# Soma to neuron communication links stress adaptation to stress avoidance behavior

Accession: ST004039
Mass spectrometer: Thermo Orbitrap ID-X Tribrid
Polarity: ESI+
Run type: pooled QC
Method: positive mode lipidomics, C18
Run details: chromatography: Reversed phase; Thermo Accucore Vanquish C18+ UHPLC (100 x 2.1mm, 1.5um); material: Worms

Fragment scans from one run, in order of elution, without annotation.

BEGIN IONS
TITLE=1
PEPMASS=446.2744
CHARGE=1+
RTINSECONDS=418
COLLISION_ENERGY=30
88.112 23
131.071 12
164.040 12
386.342 100
401.239 11
END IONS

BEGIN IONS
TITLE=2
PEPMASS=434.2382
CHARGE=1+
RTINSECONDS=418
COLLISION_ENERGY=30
63.413 45
64.598 38
66.269 40
70.877 39
88.112 100
123.081 47
140.678 37
248.588 39
END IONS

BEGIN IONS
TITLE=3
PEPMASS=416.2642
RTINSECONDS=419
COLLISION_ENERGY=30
60.040 40
67.777 34
88.112 100
97.979 38
168.478 33
328.618 32
END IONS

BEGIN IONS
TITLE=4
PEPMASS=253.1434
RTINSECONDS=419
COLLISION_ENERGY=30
57.316 80
57.492 100
71.546 93
114.767 88
144.090 78
146.079 89
153.091 78
163.707 89
END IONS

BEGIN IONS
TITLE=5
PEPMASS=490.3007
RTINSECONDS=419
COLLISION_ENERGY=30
61.918 86
88.112 100
88.996 73
220.002 82
END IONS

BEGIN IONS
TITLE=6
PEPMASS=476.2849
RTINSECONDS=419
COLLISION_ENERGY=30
57.963 84
68.415 96
103.488 79
280.081 100
END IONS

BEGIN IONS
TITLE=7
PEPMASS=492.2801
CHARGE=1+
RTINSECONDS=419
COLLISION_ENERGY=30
102.127 100
153.848 62
240.926 68
250.274 75
392.012 80
END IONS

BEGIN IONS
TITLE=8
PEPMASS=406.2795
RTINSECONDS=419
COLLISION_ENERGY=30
101.874 97
129.986 93
234.017 95
300.899 100
END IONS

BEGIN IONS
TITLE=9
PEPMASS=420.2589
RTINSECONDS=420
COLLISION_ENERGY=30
53.630 84
56.214 81
71.619 96
121.792 87
135.469 100
306.341 87
374.512 85
END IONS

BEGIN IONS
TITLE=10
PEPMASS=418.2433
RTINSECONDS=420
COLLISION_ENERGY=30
168.555 96
178.535 89
388.792 100
END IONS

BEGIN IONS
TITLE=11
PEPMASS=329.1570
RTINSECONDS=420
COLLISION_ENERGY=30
50.367 91
59.672 87
74.128 87
93.402 87
98.486 92
174.759 96
181.738 88
312.119 100
END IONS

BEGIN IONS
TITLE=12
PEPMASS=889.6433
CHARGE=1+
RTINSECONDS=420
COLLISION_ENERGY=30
108.888 22
184.074 100
559.057 25
END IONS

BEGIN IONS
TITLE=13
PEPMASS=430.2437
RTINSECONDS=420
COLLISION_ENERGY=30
52.336 47
70.032 44
88.112 100
100.972 40
END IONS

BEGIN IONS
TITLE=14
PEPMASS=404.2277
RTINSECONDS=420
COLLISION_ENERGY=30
59.733 46
83.765 49
88.112 100
89.855 52
119.888 49
244.461 48
268.141 45
END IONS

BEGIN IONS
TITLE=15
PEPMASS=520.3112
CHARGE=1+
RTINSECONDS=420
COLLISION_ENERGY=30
56.826 73
79.589 100
84.486 68
88.112 90
97.065 73
124.687 71
END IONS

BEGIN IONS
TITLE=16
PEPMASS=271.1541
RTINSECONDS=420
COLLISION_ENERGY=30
82.371 89
99.247 80
223.063 100
END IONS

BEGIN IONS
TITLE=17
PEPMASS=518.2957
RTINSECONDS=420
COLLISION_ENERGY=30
75.878 73
88.112 100
179.121 76
290.349 80
380.728 74
END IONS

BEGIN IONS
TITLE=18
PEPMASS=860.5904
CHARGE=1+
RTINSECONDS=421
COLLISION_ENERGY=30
184.073 100
802.532 6
END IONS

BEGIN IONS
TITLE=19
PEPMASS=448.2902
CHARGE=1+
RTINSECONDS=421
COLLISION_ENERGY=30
50.045 45
88.112 100
123.080 48
135.911 42
358.879 43
END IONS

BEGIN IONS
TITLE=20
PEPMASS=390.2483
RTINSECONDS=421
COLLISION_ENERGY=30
57.070 17
149.023 100
167.033 16
255.055 12
339.658 10
END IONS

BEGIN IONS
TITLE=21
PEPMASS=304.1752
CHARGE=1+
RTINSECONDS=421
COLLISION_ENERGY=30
63.206 86
126.699 100
159.431 75
166.688 84
166.706 76
280.534 97
END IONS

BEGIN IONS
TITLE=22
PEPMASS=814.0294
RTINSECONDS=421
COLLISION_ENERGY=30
86.096 6
146.982 5
184.073 100
641.451 6
END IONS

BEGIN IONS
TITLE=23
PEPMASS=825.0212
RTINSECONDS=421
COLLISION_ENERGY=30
146.982 64
184.073 18
619.472 6
641.454 100
642.457 44
765.445 20
766.451 9
END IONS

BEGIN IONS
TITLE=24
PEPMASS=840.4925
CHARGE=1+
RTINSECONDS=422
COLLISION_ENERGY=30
162.955 19
184.073 100
185.076 5
481.185 4
782.421 9
END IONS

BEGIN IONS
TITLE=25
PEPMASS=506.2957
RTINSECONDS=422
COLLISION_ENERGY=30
226.083 100
250.675 87
END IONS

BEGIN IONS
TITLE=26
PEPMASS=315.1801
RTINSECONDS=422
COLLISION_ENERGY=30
77.283 91
86.137 91
88.029 92
293.777 100
END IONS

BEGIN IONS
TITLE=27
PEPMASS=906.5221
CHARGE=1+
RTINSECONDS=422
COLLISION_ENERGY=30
108.916 10
146.058 9
146.982 35
184.074 26
207.211 12
539.423 13
641.453 100
642.473 12
765.448 41
824.520 30
END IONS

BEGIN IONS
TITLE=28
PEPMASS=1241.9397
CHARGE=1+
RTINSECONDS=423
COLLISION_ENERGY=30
184.073 100
802.524 6
846.084 4
END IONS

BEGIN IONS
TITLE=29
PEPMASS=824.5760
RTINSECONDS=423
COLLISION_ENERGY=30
146.982 51
184.073 12
619.472 7
641.453 100
642.456 14
765.445 23
END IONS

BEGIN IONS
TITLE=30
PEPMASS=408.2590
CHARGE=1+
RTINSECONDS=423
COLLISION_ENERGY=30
92.396 81
96.075 73
131.211 100
208.234 89
242.602 92
END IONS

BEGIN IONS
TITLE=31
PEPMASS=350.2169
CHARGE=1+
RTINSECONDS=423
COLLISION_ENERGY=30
68.769 92
115.928 98
117.541 100
156.417 94
157.668 86
183.052 86
END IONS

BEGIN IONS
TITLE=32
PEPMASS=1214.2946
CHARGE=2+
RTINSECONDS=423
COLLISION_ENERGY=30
171.372 5
184.073 100
303.459 5
324.631 5
500.312 8
524.313 16
525.319 6
641.453 33
642.458 11
765.446 9
802.539 13
824.514 24
825.515 6
1232.609 6
END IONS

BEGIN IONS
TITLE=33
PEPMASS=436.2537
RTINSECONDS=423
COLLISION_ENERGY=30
99.044 100
149.023 86
172.064 72
351.235 73
END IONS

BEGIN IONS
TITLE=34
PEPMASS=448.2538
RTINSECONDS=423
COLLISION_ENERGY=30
52.043 32
81.080 30
88.112 100
98.942 32
120.126 40
END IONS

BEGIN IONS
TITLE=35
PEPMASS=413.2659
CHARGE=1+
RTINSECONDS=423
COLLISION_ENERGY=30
96.069 68
301.143 89
413.261 100
END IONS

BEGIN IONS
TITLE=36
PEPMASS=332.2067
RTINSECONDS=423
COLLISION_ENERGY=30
75.507 77
88.112 100
221.788 92
260.566 75
311.380 83
END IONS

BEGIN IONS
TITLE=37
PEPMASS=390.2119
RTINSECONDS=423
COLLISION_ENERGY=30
57.070 12
96.066 10
140.839 12
149.023 100
167.033 12
END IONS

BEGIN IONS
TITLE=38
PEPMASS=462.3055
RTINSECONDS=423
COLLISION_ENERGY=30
111.209 100
164.547 85
208.761 95
247.364 91
END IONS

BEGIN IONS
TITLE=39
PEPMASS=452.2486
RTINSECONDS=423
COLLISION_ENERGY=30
89.060 80
142.132 71
164.847 100
336.108 72
END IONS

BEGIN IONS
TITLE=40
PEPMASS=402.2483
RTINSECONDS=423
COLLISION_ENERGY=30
52.342 98
64.100 98
66.528 100
181.998 84
END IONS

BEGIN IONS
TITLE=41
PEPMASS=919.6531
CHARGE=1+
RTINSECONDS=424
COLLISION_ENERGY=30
184.073 100
300.014 8
301.015 8
302.009 4
500.314 7
524.317 11
525.327 5
672.471 4
802.544 4
END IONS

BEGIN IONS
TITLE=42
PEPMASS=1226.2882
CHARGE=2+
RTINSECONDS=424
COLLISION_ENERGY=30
173.892 6
184.075 7
641.455 100
642.460 74
643.462 8
765.447 49
766.450 24
824.523 67
825.523 43
826.525 12
965.519 7
1203.203 6
1278.334 6
1894.621 6
END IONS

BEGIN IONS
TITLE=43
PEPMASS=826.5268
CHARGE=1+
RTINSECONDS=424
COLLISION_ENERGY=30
146.981 18
184.073 100
642.458 10
643.460 26
767.452 8
826.529 4
END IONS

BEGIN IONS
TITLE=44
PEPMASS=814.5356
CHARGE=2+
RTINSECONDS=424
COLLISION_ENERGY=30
184.073 100
185.077 5
641.455 4
642.456 6
END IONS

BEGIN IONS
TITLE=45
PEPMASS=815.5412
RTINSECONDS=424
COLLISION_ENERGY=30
86.097 6
184.073 100
185.077 11
END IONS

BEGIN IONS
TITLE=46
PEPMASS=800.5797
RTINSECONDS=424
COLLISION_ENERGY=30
86.096 5
146.982 15
184.073 100
617.454 17
741.446 5
END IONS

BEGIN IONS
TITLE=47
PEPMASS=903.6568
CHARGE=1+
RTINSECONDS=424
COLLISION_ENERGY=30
101.027 52
152.079 47
184.074 100
208.091 46
281.294 45
388.240 45
593.823 47
END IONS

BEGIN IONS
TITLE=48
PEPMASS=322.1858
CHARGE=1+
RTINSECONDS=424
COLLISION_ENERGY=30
54.835 83
60.326 89
103.795 100
120.443 75
208.894 83
215.864 82
229.604 77
END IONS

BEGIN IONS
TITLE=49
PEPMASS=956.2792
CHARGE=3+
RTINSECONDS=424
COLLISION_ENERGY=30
202.108 20
216.123 39
284.186 12
285.182 21
485.287 10
533.330 8
567.370 8
768.468 7
817.527 13
850.545 8
851.539 8
855.551 9
956.282 100
1051.654 8
END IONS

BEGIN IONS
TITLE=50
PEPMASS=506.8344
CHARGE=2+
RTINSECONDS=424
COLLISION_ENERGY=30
120.331 100
245.184 88
257.834 94
429.503 96
555.985 96
END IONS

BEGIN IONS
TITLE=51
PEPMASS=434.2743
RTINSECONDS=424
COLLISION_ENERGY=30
66.783 59
88.112 100
97.065 79
END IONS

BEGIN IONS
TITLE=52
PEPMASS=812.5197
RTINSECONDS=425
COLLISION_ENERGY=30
86.096 8
146.982 15
184.073 100
629.452 18
753.446 5
END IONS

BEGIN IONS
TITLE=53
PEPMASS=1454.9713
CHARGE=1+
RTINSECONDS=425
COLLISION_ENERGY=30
184.073 100
201.205 24
201.683 18
222.319 18
259.481 21
603.438 19
END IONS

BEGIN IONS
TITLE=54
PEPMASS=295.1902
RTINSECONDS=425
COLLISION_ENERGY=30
52.893 88
53.977 83
123.079 100
178.143 93
END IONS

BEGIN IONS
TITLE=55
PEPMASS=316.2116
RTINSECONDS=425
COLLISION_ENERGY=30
53.738 83
68.953 85
102.092 100
END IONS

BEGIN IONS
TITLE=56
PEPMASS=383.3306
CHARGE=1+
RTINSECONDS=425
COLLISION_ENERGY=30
62.014 21
67.050 22
150.857 28
383.330 100
END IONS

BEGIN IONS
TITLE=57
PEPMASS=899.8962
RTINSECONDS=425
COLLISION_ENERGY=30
123.117 26
166.160 21
202.107 51
216.123 100
284.186 23
284.684 13
285.183 22
298.202 17
391.745 11
485.288 22
768.478 12
840.485 12
END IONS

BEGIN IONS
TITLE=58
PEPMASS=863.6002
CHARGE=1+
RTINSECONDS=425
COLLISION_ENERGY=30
146.983 19
184.072 100
236.203 18
796.087 16
END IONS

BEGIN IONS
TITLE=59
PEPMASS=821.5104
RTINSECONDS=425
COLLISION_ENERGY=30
86.097 11
125.000 6
184.073 100
225.016 5
302.297 5
482.277 5
500.313 11
524.315 12
END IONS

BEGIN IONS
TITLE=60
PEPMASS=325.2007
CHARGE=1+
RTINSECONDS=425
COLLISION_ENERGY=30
66.847 90
134.089 100
239.698 97
END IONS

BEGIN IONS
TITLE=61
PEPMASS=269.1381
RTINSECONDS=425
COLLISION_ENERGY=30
74.590 96
90.233 100
110.379 94
169.952 87
END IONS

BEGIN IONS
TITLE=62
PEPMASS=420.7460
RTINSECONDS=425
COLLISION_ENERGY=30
111.081 58
193.859 59
297.753 63
341.180 100
END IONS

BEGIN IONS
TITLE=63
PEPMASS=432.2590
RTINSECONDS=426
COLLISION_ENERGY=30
51.229 38
55.456 35
88.112 100
94.369 39
104.683 36
111.762 44
200.153 38
206.169 38
END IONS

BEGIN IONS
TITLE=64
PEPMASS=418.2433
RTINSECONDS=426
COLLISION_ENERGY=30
51.782 31
66.771 31
67.060 31
85.606 33
88.112 100
128.745 36
129.419 30
218.121 29
END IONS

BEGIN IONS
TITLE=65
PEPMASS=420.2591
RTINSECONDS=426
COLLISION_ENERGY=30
58.091 79
59.060 100
67.002 77
73.232 80
END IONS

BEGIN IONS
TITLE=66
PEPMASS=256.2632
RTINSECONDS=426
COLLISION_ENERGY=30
75.230 19
90.650 18
111.044 25
161.585 19
256.264 100
END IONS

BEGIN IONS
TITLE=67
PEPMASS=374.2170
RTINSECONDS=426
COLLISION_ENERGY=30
64.065 83
88.092 80
123.080 97
208.816 86
208.874 86
271.177 100
END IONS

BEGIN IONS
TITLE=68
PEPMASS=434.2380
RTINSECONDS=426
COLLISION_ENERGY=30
88.112 100
98.112 40
99.044 43
137.098 51
150.820 40
207.817 42
270.822 38
315.967 39
END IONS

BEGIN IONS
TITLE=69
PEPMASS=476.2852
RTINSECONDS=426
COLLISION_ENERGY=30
52.996 86
74.097 100
227.909 82
265.890 83
276.861 74
END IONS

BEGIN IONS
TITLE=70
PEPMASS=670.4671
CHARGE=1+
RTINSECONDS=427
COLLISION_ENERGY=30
71.323 89
73.710 79
96.298 91
119.084 100
167.175 81
242.288 80
375.507 90
END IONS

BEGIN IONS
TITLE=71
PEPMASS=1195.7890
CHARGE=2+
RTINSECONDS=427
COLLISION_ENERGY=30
184.074 100
225.527 39
300.649 44
389.695 41
444.591 44
END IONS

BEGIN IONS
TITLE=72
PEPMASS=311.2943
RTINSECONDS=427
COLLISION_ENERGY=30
67.009 83
119.885 100
125.160 92
172.830 82
END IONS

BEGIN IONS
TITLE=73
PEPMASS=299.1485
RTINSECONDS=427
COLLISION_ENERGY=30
96.349 77
100.950 100
END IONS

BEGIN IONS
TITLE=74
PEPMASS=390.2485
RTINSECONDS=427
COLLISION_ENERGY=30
76.897 9
88.112 22
149.023 100
167.034 16
241.166 10
END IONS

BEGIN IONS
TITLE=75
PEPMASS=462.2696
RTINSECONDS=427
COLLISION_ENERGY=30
58.986 65
88.112 100
99.044 73
151.134 62
END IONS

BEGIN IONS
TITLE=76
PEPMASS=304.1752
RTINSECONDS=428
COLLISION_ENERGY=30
55.532 75
57.260 81
109.858 76
215.048 76
240.420 84
267.503 100
END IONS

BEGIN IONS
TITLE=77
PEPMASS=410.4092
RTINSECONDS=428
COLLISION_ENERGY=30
50.139 84
52.612 84
94.788 91
161.607 84
164.380 98
188.356 86
191.672 84
306.916 100
END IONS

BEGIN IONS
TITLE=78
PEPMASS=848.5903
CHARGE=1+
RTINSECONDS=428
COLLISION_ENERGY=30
146.981 7
184.073 100
185.076 5
665.473 10
END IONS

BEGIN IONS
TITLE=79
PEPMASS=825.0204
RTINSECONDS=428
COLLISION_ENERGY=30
146.982 69
184.073 60
487.228 5
619.470 7
641.454 100
642.457 47
765.445 21
766.447 10
END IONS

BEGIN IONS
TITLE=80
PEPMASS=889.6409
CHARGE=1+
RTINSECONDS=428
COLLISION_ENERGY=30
184.073 100
436.259 43
END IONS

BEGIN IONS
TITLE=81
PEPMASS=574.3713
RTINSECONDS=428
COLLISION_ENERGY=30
123.117 100
151.171 66
202.107 81
284.685 82
285.182 95
END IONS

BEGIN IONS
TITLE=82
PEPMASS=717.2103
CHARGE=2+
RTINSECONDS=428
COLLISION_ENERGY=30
166.159 31
184.074 27
202.107 100
216.124 42
284.187 52
284.685 36
285.185 65
325.723 49
426.276 41
485.284 43
568.367 43
717.214 86
868.562 33
975.606 27
END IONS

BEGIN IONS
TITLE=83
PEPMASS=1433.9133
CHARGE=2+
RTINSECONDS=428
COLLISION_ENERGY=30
202.108 10
216.123 8
284.186 9
285.183 15
298.200 14
385.271 8
499.299 8
568.361 8
768.463 8
851.544 10
1134.747 10
1433.920 100
1832.106 8
2648.747 9
END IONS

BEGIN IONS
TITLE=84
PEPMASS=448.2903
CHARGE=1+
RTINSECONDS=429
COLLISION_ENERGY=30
85.937 18
88.112 100
97.064 20
391.960 19
END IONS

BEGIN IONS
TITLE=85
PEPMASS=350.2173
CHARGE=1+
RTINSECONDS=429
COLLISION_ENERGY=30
57.135 100
61.879 99
104.471 97
105.392 95
332.377 97
END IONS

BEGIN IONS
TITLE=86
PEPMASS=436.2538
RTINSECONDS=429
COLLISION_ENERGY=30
66.628 21
149.023 100
167.035 21
232.803 17
END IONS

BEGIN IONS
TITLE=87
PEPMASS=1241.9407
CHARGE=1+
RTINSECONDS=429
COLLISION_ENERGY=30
137.036 42
184.073 100
505.695 47
636.846 39
END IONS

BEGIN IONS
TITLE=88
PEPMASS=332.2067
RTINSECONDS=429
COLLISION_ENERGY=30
51.078 90
59.077 85
88.112 99
315.815 100
END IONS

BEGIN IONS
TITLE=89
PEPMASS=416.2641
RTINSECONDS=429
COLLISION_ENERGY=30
76.104 33
88.112 100
139.918 30
340.413 35
END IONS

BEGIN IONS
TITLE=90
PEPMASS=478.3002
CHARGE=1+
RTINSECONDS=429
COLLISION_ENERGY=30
88.112 100
171.911 20
299.346 17
END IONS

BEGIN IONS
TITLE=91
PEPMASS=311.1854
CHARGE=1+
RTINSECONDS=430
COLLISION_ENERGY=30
50.891 89
89.389 100
94.938 81
228.861 90
307.810 88
END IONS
